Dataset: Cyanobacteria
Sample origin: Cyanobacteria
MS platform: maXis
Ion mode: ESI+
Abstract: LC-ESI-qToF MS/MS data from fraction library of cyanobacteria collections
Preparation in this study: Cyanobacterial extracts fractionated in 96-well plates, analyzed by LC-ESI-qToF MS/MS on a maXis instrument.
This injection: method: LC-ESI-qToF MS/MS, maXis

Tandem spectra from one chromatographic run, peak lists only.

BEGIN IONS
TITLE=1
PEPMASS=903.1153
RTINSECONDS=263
411.0672 26
413.0594 26
427.0667 18
429.0558 14
439.0879 17
442.2018 17
443.2010 15
445.0244 18
447.0432 100
448.0490 13
449.0421 46
461.0065 12
463.0344 54
465.0331 47
467.0340 13
474.2285 45
475.2297 33
477.0791 18
END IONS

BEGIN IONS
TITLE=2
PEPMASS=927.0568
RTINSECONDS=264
140.0511 29
205.0412 42
411.0654 28
413.0635 24
427.0619 23
429.0590 29
449.0362 25
463.0392 87
464.0389 20
465.0357 100
466.0416 23
467.0295 40
483.0219 22
485.0184 50
487.0091 21
497.0639 33
499.0531 25
501.0120 30
END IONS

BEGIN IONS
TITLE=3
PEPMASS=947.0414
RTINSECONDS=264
249.0693 9
339.1107 9
375.0890 13
411.0657 72
412.0766 12
413.0618 55
415.0620 16
447.0471 15
448.0485 10
449.0421 34
474.2254 9
483.0171 72
484.0207 18
485.0163 100
486.0238 15
487.0156 42
488.0131 12
489.0058 16
END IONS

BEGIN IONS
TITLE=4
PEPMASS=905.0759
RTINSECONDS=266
205.0408 9
411.0665 47
412.0708 14
413.0648 19
427.0575 10
442.1998 18
443.2107 7
445.0315 19
447.0435 100
448.0455 12
449.0401 59
463.0374 24
464.0367 12
465.0398 17
467.0343 8
478.1723 8
483.0247 11
485.0137 15
END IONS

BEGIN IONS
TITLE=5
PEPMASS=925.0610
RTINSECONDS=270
140.0518 44
411.0663 28
413.0617 22
427.0588 26
447.0449 27
449.0385 36
461.0393 39
463.0370 100
464.0416 22
465.0329 63
466.0327 21
483.0211 19
485.0169 27
496.0624 20
497.0617 23
499.0171 22
501.0103 28
922.0065 31
END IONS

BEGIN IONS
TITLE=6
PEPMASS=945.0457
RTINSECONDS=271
140.0517 6
375.0925 17
411.0670 58
412.0700 10
413.0644 39
414.0657 8
445.0948 6
447.0431 25
449.0420 20
451.0347 7
481.0651 9
483.0214 83
484.0251 17
485.0188 100
486.0185 16
487.0151 35
488.0215 7
489.0117 7
END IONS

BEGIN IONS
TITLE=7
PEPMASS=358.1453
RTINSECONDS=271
186.0317 12
199.1090 7
202.0062 7
208.0700 8
219.0358 7
233.0943 7
233.9823 7
234.0950 7
243.0797 7
244.0788 23
281.1503 7
295.1824 7
317.1406 7
324.1750 8
329.1385 7
355.1852 7
356.2034 7
358.1464 100
END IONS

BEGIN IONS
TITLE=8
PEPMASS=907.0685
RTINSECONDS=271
140.0531 4
179.0605 5
375.0891 17
411.0671 36
412.0701 7
413.0656 23
414.0679 4
442.2010 9
443.0973 5
445.0915 5
447.0449 100
448.0458 19
449.0405 68
450.0457 13
451.0378 12
483.0196 18
485.0186 25
487.0130 7
END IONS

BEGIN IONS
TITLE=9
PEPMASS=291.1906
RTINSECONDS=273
125.0325 7
140.0523 12
141.0572 8
150.0923 8
161.1394 11
164.0477 7
166.0442 9
169.0089 7
174.1598 6
191.0619 8
197.0476 8
211.1529 7
214.0420 8
232.0594 8
257.0636 6
262.0362 7
273.9230 6
291.1928 100
END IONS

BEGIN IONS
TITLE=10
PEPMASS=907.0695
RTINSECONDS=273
179.0621 6
339.1126 7
353.1149 5
375.0889 22
377.0884 5
411.0678 42
412.0679 5
413.0647 23
442.1975 5
447.0444 100
448.0475 17
449.0418 63
450.0421 11
451.0388 15
483.0200 20
485.0175 25
486.0181 8
487.0148 5
END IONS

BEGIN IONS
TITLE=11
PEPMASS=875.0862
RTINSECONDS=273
301.1010 7
311.0917 8
375.0910 16
376.0948 9
377.0904 9
391.0869 6
411.0683 26
412.0675 14
413.0672 24
414.2035 7
416.0638 7
447.0441 55
448.0500 17
449.0408 100
450.0418 31
451.0391 55
451.2310 7
452.0413 7
END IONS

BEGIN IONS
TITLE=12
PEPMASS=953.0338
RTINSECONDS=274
339.1145 21
345.1773 20
375.0919 31
379.0476 31
411.0706 63
413.0645 47
459.0787 24
484.0220 21
485.0172 100
486.0187 34
487.0138 86
488.0179 37
489.0138 90
490.0052 23
495.0642 37
497.0595 21
526.2245 44
527.2375 19
END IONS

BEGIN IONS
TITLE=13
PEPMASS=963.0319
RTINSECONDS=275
249.0667 15
411.0721 18
413.0636 16
463.0404 35
464.0430 26
465.0341 40
466.0383 22
467.0323 13
483.0121 19
497.0575 11
498.0667 12
499.0131 79
500.0139 21
501.0128 100
502.0157 34
503.0110 48
505.0156 12
526.2401 12
END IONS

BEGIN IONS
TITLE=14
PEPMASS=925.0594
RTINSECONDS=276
375.0897 13
427.0618 13
447.0376 28
449.0399 34
463.0358 62
465.0346 38
466.0311 16
467.0319 30
497.0583 22
498.0765 13
499.0113 100
499.0674 14
500.0151 26
501.0110 80
502.0155 13
503.0092 41
922.0084 35
923.0049 14
END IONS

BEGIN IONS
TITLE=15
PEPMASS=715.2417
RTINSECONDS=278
193.0397 5
205.0380 5
291.1929 100
292.1952 25
373.7732 4
375.0950 13
377.0905 4
411.0668 22
413.0595 11
447.0445 31
448.0443 11
449.0399 38
450.0461 6
451.0353 16
452.0376 5
END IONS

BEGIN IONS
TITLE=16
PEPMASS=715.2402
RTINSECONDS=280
140.0527 11
179.0606 8
249.0650 7
288.1033 9
291.1928 100
292.1955 29
293.1977 10
294.2107 6
345.9735 6
375.0898 9
411.0641 21
413.0640 19
445.0226 7
447.0444 64
448.0441 6
448.2387 6
449.0408 49
451.0379 17
END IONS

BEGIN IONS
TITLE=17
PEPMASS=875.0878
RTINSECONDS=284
179.0582 9
307.1635 8
325.1725 19
375.0881 22
377.0895 14
378.0920 9
411.0633 39
413.0621 21
414.0698 12
415.0629 12
447.0411 74
448.0466 26
449.0421 100
450.0455 25
451.0359 64
507.3139 9
593.3667 18
594.3767 9
END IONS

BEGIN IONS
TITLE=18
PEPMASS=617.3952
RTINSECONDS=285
140.0493 12
140.0777 9
145.0196 16
145.1035 9
178.0440 8
235.1279 9
257.1141 23
272.9942 8
309.1967 12
313.1744 18
328.1563 10
331.1833 100
332.1871 12
333.1890 8
390.7081 10
391.3220 9
462.1594 9
614.3198 9
END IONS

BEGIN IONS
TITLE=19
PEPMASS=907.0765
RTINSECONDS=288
140.0524 24
331.1840 16
375.0868 33
411.0670 62
413.0617 64
443.0927 50
444.0916 16
445.0890 20
447.0402 100
448.0459 18
449.0388 67
479.0647 21
481.0603 42
483.0178 60
483.0645 16
484.0196 16
485.0135 52
487.0104 17
END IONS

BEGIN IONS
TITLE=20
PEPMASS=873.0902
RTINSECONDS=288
375.0903 18
376.0952 6
377.0892 8
411.0671 32
412.0691 5
413.0637 25
414.0670 7
415.0599 4
447.0437 100
448.0468 25
449.0415 94
450.0458 18
451.0403 24
452.0428 8
END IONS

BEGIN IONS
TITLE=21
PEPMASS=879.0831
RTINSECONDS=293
140.0526 5
205.0411 4
249.0648 5
375.0899 20
376.0926 5
377.0840 17
378.0892 5
411.0636 17
413.0627 30
414.0649 6
415.0632 8
447.0435 35
448.0461 14
449.0404 100
450.0443 35
451.0376 84
452.0395 16
453.0360 16
END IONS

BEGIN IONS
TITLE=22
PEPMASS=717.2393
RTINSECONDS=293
291.1920 100
292.1956 21
375.0924 6
411.0703 5
413.0611 8
447.0435 22
448.0453 8
449.0402 23
450.0432 5
451.0367 12
END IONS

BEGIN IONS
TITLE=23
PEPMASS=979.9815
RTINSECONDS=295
447.0393 14
449.0392 9
479.9807 16
481.9775 24
482.9832 8
483.9788 12
485.9747 7
515.9600 18
517.9557 30
519.9519 13
551.9356 42
552.9413 11
553.9338 97
554.9366 24
555.9296 100
556.9341 13
557.9299 38
558.9272 8
END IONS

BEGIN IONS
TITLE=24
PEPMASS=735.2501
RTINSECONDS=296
179.0622 13
207.0965 12
227.0859 6
309.2018 28
310.2072 7
333.0781 8
375.0928 22
376.0948 11
377.0885 14
411.0675 17
412.0712 9
413.0644 22
415.0568 7
447.0420 64
448.0455 20
449.0390 100
450.0410 28
451.0349 38
END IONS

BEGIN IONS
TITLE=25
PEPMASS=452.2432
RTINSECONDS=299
140.0527 35
183.0591 19
208.0786 19
236.0746 15
352.1676 15
370.1854 22
388.1913 30
402.2112 21
403.2119 12
411.0652 14
413.0631 29
415.0570 24
415.0960 15
420.2198 100
421.2242 39
449.0402 21
450.0421 28
452.2452 26
END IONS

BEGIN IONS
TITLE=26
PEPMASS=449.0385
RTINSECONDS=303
140.0539 23
152.0542 16
208.0795 42
236.0758 13
254.0910 18
352.1681 17
370.1837 41
375.0889 22
388.1940 48
402.2074 17
411.0668 48
413.0616 36
414.0637 15
415.0664 18
420.2205 100
421.2195 20
447.0428 48
449.0423 82
END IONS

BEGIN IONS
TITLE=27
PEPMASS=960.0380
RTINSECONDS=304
411.0612 13
424.0569 9
447.0383 14
449.0470 9
464.0330 11
496.0146 25
497.0175 9
498.0110 38
500.0082 23
531.9947 37
532.9896 10
533.9890 100
534.9913 25
535.9877 69
536.9901 18
537.0515 9
537.9868 25
538.9841 8
END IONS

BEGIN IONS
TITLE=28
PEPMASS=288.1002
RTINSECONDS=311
100.0740 20
120.0262 25
137.1329 22
140.0497 41
155.0666 21
172.0989 21
181.1969 21
191.0294 24
204.0108 24
205.8911 27
206.0201 34
235.1343 24
251.1956 21
253.1412 25
266.1627 21
273.0806 28
286.3121 100
288.1042 49
END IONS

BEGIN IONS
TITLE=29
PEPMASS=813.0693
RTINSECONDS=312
140.0530 5
271.0896 6
309.0766 5
338.2848 5
381.0580 27
382.0593 7
383.0533 37
384.0579 6
385.0557 5
387.0437 5
413.1895 4
417.0340 100
418.0359 27
419.0302 79
420.0323 35
421.0267 27
422.0312 7
460.0646 4
END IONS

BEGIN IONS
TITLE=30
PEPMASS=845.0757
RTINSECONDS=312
249.0624 18
307.0628 18
375.0869 22
381.0579 21
383.0568 42
412.0620 14
413.0557 14
415.0620 15
417.0296 72
418.0363 20
419.0299 100
420.0327 34
421.0280 24
447.0456 39
448.0492 14
449.0381 47
451.0419 35
452.0449 17
END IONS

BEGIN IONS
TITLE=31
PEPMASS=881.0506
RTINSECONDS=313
381.0594 53
383.0542 24
411.0664 30
412.0673 16
413.0609 32
414.0652 16
416.0735 23
417.0328 69
418.0321 37
419.0270 100
420.0342 29
421.0294 33
427.0650 19
447.0497 16
484.0201 24
485.0164 39
487.0174 40
553.9313 16
END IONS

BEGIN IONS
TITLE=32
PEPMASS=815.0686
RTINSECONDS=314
233.1153 7
243.1383 7
249.1075 10
266.0587 7
353.1400 8
381.0548 14
382.0656 10
383.0513 22
385.0511 13
417.0327 49
417.1427 7
418.0323 32
419.0283 100
420.0328 16
421.0273 33
422.0330 15
483.0140 9
687.7460 7
END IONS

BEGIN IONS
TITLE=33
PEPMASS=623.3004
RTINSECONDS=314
140.0528 32
141.0594 7
190.9551 7
226.9593 6
301.0508 7
334.6525 7
347.0743 9
369.1783 9
405.0317 6
423.0583 7
427.0608 8
543.1894 7
604.0944 8
607.1037 12
609.0742 7
620.1682 8
621.4194 7
623.3065 100
END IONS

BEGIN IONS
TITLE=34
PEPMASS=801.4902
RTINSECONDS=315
140.9979 7
179.0813 9
187.1136 8
215.0950 8
217.1253 8
234.1647 9
315.0597 8
337.2604 7
363.1729 8
384.8735 8
425.1143 9
446.0584 7
533.9932 8
547.0811 7
581.2858 8
715.9505 8
799.0579 10
801.4924 100
END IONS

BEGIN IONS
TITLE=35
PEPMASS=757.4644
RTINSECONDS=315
113.0152 6
140.0496 6
178.0549 6
183.0552 11
220.0765 5
222.1123 6
258.1620 5
326.1339 5
336.2525 12
341.1382 6
371.2421 5
413.0597 6
427.2095 5
465.0481 9
495.9908 6
598.7795 5
668.3604 6
757.4711 100
END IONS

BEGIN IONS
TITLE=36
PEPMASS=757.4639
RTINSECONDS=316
172.0806 4
249.0793 4
291.1919 4
308.1395 4
310.1794 5
318.2363 6
319.2397 5
320.2274 4
356.2321 4
376.0931 4
411.9442 4
446.1468 4
447.0357 7
455.3192 4
487.0052 4
554.1792 4
563.2054 5
757.4692 100
END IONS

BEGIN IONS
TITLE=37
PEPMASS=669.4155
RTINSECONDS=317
126.9742 8
133.9864 9
140.0532 15
168.0528 9
240.0235 8
305.9008 9
343.1481 9
375.1597 9
381.0454 10
430.8122 9
479.2659 9
504.6084 8
511.4443 9
527.7197 10
557.2943 11
629.0677 8
657.1255 8
669.4166 100
END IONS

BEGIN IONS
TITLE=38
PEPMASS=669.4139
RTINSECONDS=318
121.0638 8
140.0485 9
153.0434 9
183.0578 7
226.9428 7
245.8608 7
294.1467 11
372.9039 7
419.4134 8
427.0529 10
487.0253 7
577.1567 7
588.2294 7
609.1030 7
651.7183 7
666.4833 7
667.3776 11
669.4163 100
END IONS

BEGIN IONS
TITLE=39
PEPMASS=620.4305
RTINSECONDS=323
77.9874 54
121.0268 51
122.0976 50
140.0542 85
147.0810 70
226.1225 57
265.0082 51
273.7780 50
288.1066 50
367.1878 54
379.0670 50
423.0506 69
537.9871 53
582.2511 52
605.0992 75
605.4260 75
618.4518 58
620.4341 100
END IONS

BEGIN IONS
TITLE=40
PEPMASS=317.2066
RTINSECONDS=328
122.0930 6
133.0987 6
143.0137 6
188.9419 5
189.0951 5
210.8982 5
223.1337 5
228.0325 8
245.1937 6
248.0783 7
262.1003 6
268.9195 7
276.0941 6
299.2013 5
315.1913 8
315.2302 12
315.3176 7
317.2084 100
END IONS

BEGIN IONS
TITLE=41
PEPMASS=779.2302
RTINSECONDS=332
317.2077 100
318.2103 17
319.2161 4
361.2344 6
411.0639 4
413.0584 4
447.0356 4
451.0334 5
483.0173 7
485.0148 16
486.0166 5
487.0140 14
END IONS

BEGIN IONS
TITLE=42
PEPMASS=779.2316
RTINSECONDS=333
179.0614 10
185.0828 7
206.0222 6
223.1277 7
317.2083 100
318.2097 12
411.0664 16
412.0651 7
413.0656 14
451.0399 7
454.0839 7
483.0216 8
484.0254 10
485.0146 10
486.0160 8
487.0227 13
495.2727 7
506.2813 7
END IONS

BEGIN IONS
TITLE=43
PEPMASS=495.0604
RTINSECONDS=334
140.0531 21
143.0815 11
149.1300 9
183.0577 17
226.9524 9
243.1479 10
250.0731 9
333.0639 9
339.2007 10
381.2751 10
422.2231 15
442.1975 9
452.4960 10
459.0926 30
463.1625 10
475.1598 11
493.0094 22
493.3141 100
END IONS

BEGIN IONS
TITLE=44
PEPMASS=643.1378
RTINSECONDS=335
140.0509 17
141.0644 8
142.9376 8
184.0474 9
226.9490 9
288.9278 9
314.9785 8
361.2391 8
371.1577 8
373.1637 10
427.0593 12
503.4377 9
512.7862 10
551.8204 9
579.1430 8
624.0941 9
641.1491 11
643.1421 100
END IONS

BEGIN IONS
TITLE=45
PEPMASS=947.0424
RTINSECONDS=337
179.0602 9
205.0380 21
375.0915 20
411.0657 73
413.0653 47
415.0602 11
447.0431 37
448.0459 8
449.0384 36
451.0261 8
451.0363 9
483.0181 77
484.0218 13
485.0171 100
486.0203 38
487.0122 64
488.0158 9
596.2481 8
END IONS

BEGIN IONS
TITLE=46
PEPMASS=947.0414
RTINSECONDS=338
205.0382 13
375.0882 14
411.0654 76
412.0707 24
413.0639 42
414.0682 8
415.0593 19
447.0424 27
448.0480 9
449.0385 38
450.0426 10
483.0184 52
484.0194 29
485.0165 100
486.0174 18
487.0113 60
488.0139 11
489.0073 15
END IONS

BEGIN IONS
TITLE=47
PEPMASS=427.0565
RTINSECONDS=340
112.0252 10
140.0541 100
141.0577 8
142.0504 13
157.0766 17
166.0722 8
183.0588 18
222.0945 8
246.0795 8
268.9901 11
305.9043 9
368.1504 8
395.0658 10
407.0545 22
409.0462 21
411.0413 8
425.0521 13
427.0608 30
END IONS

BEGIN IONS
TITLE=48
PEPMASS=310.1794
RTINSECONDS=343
91.0536 7
97.9669 8
123.1155 7
140.0515 23
198.0964 9
224.9180 8
227.9545 7
230.9418 6
232.9270 6
235.1342 11
249.2113 8
252.2300 7
260.1035 7
291.0086 8
296.9113 6
305.9531 6
306.0680 11
310.1810 100
END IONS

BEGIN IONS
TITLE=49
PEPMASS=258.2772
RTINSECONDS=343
63.0009 8
101.9661 13
123.1177 7
133.1010 7
167.0482 9
196.1211 8
201.0907 9
207.1093 7
211.2279 11
215.1973 7
219.0983 8
226.1074 10
236.2921 7
241.0915 18
256.1484 9
256.2567 13
256.2978 25
258.2806 100
END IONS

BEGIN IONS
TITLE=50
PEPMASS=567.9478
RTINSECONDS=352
77.9119 7
112.0239 7
166.0750 8
171.1396 7
208.0011 7
288.9180 10
305.0281 8
325.1862 7
416.2413 7
432.0196 9
436.0333 9
493.9995 9
496.0002 18
529.9835 10
530.9783 11
531.9814 12
565.9547 47
567.9510 100
END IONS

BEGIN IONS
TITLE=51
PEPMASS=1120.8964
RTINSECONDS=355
495.9967 17
496.9999 9
497.9941 20
530.9789 7
531.9720 17
533.9714 38
534.9725 8
535.9673 31
536.9697 7
567.9507 53
568.9519 18
569.9470 98
570.9500 27
571.9440 100
572.9460 24
573.9420 34
574.9441 9
575.9380 9
END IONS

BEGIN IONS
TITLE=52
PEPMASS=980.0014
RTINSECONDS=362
396.0701 10
431.0473 24
433.0446 22
435.0423 11
493.9969 15
495.9997 25
497.9919 19
529.9760 14
531.9709 52
533.9698 26
535.9667 11
565.9518 25
567.9510 100
568.9537 32
569.9454 87
570.9481 25
571.9442 40
573.9458 11
END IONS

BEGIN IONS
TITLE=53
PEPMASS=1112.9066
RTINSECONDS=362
494.0002 18
495.9962 18
497.9929 10
529.9755 20
530.9788 5
531.9712 30
532.9767 6
533.9691 24
535.9667 8
565.9536 60
566.9529 17
567.9495 100
568.9521 28
569.9466 87
570.9499 12
571.9416 26
572.9456 8
573.9388 7
END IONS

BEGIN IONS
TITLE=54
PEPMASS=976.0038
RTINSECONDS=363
395.0695 17
431.0463 29
432.0522 10
433.0453 22
435.0428 9
494.0001 28
495.9954 25
497.9983 11
529.9762 18
531.9712 25
533.9741 20
565.9511 67
566.9538 14
567.9496 100
568.9546 20
569.9459 84
570.9501 14
571.9428 23
END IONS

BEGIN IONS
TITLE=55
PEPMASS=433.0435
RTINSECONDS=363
140.0524 15
199.1140 4
240.1031 6
263.1225 5
285.1043 24
286.1125 7
321.0858 7
395.0715 51
396.0714 12
397.0679 37
397.7298 4
398.0678 9
399.0662 5
430.2575 7
430.9871 4
431.0473 84
431.2625 5
433.0440 100
END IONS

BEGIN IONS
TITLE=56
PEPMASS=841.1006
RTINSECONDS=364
134.0368 12
140.0517 15
263.1204 15
285.0999 23
395.0705 45
396.0760 17
397.0644 14
429.2539 21
431.0463 100
432.0519 12
433.0456 78
434.0460 42
435.0410 47
436.0510 15
529.9777 14
531.9662 18
567.9445 26
569.9445 22
END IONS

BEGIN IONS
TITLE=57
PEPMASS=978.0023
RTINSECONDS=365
395.0689 13
397.0735 14
431.0530 29
432.0546 15
433.0445 19
435.0500 16
495.9957 32
496.9924 13
497.9975 18
529.9726 20
530.9764 15
531.9710 56
533.9663 24
565.9523 47
567.9466 100
569.9449 85
570.9520 15
571.9467 30
END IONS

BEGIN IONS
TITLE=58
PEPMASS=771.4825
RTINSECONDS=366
210.0667 7
309.1638 7
310.0497 10
321.1753 8
336.1320 9
352.1832 8
360.7195 7
362.3059 12
363.3056 12
370.0084 8
396.3144 8
409.7860 8
420.2414 7
454.5295 7
570.9520 7
577.1381 7
758.1799 9
771.4863 100
END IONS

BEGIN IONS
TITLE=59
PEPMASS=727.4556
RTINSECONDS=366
139.9813 7
181.1084 7
184.0447 6
231.0567 6
231.1777 7
247.0844 6
248.0909 7
274.0610 6
327.9693 6
351.1122 6
374.1812 7
473.2681 6
522.1205 6
575.9578 6
638.3001 6
654.4855 6
696.1425 6
727.4583 100
END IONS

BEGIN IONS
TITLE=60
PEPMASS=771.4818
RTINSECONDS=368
140.0143 8
179.0654 9
226.9526 9
235.0976 10
291.1206 14
301.1441 9
313.1447 8
313.2151 10
317.1367 10
331.0962 8
358.1578 10
380.2689 9
433.0374 9
473.1038 9
485.0253 11
498.0140 9
569.9785 9
771.4833 100
END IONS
